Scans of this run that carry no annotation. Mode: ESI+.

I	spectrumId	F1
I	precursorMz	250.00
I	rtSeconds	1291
# m/z,rel_int
53.039,1509
55.054,1576
57.070,1613
59.061,1952
65.039,2620
69.992,8174
70.029,3450
79.059,1688
81.077,1666
91.059,2993
95.053,1990
95.090,1554
113.034,10000
115.054,2734
149.023,2888
182.056,4702
200.066,6157
244.092,8774

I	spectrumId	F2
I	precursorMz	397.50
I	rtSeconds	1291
# m/z,rel_int
55.054,2649
57.070,6084
59.061,10000
67.054,2067
69.070,3188
71.086,7480
79.059,2260
81.077,2272
89.066,3477
91.059,1876
95.090,1790
96.085,1613
98.987,7979
107.050,1490
114.091,3191
133.086,2539
149.023,1626
225.125,1421

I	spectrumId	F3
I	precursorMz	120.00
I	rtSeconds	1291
# m/z,rel_int
53.002,760
53.039,800
55.054,1675
58.029,1268
58.065,1855
59.049,4868
59.073,1229
62.929,726
65.039,1282
67.054,1180
69.070,1138
79.059,1150
91.059,1260
95.053,721
96.049,987
98.987,10000
100.079,2852
118.086,878

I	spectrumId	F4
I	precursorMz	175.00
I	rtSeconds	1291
# m/z,rel_int
51.023,4609
53.039,4209
55.054,4636
62.929,6426
63.023,6240
65.039,10000
79.059,4419
81.077,4121
83.093,4150
89.045,4338
91.059,6558
95.053,5537
115.054,5498
121.028,4497
138.993,6318
149.023,7939
158.096,4421
163.039,5796

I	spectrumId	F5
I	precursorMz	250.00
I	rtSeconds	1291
# m/z,rel_int
53.039,1536
57.070,1641
59.061,1606
65.039,2499
69.992,8179
70.029,3257
79.059,1589
81.077,1639
91.059,2849
95.053,1747
95.090,1537
113.034,10000
115.054,2646
128.062,1381
149.023,2676
182.056,4639
200.066,5986
244.092,8281

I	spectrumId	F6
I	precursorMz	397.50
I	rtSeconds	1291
# m/z,rel_int
55.054,2727
57.070,6353
59.061,10000
67.054,2072
69.070,3022
71.086,7749
79.059,2147
81.077,2159
89.066,3054
91.059,1743
95.090,1637
96.085,1552
98.987,7910
107.050,1437
114.091,2908
133.086,2407
149.023,1484
225.125,1378

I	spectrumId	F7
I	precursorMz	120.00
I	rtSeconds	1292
# m/z,rel_int
53.002,674
53.039,837
55.054,1692
58.029,1482
58.065,1732
59.049,5801
59.073,1221
60.045,682
65.039,1185
67.054,1078
69.070,1226
79.059,1131
91.059,1206
95.053,817
96.049,906
98.987,10000
100.079,3088
118.086,874

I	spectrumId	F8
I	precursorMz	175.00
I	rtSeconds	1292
# m/z,rel_int
51.023,4783
53.039,4121
55.054,4146
62.929,5200
63.023,5981
65.039,10000
79.059,4482
81.077,4226
89.045,4280
91.059,6152
95.053,5049
105.046,3843
115.054,5137
121.028,4250
138.993,4097
149.023,7676
158.096,3940
163.039,5474

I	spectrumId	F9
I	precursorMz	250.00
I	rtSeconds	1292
# m/z,rel_int
53.039,1534
55.054,1489
57.070,1565
59.061,1720
65.039,2551
69.992,8091
70.029,3281
79.059,1538
81.077,1639
91.059,3003
95.053,1791
95.090,1565
113.034,10000
115.054,2781
149.023,2839
182.056,4617
200.066,5835
244.092,8311

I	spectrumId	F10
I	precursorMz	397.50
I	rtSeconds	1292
# m/z,rel_int
55.054,2649
57.070,6621
59.061,10000
67.054,2078
69.070,3115
71.086,7593
79.059,2118
81.077,2380
89.066,3167
91.059,1758
95.090,1602
96.085,1652
98.987,8364
107.050,1433
114.091,3103
133.086,2427
149.023,1476
225.125,1504

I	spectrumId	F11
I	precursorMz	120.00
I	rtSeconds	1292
# m/z,rel_int
53.039,809
55.054,1481
58.029,1359
58.065,1740
59.049,5474
59.073,1016
60.045,762
65.039,1176
67.054,1050
69.034,715
69.070,1103
79.059,1146
91.059,1221
95.053,743
96.049,948
98.987,10000
100.079,3025
118.086,955

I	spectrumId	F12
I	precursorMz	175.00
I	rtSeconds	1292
# m/z,rel_int
51.023,4958
53.039,3911
55.054,4446
62.929,5229
63.023,6206
65.039,10000
79.059,4565
81.077,4424
83.093,3899
89.045,4080
91.059,6206
95.053,5410
105.046,3740
115.054,5068
121.028,4700
149.023,7329
158.096,4377
163.039,5586

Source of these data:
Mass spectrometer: Q Exactive HF-X
Preparation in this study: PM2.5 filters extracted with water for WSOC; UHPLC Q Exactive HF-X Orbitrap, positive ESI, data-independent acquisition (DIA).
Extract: water (water-soluble organic compounds)
Run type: standard
Material: urban dust reference material
Data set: MCOH LC-Orbitrap HRMS ESI+ WSOC Dataset
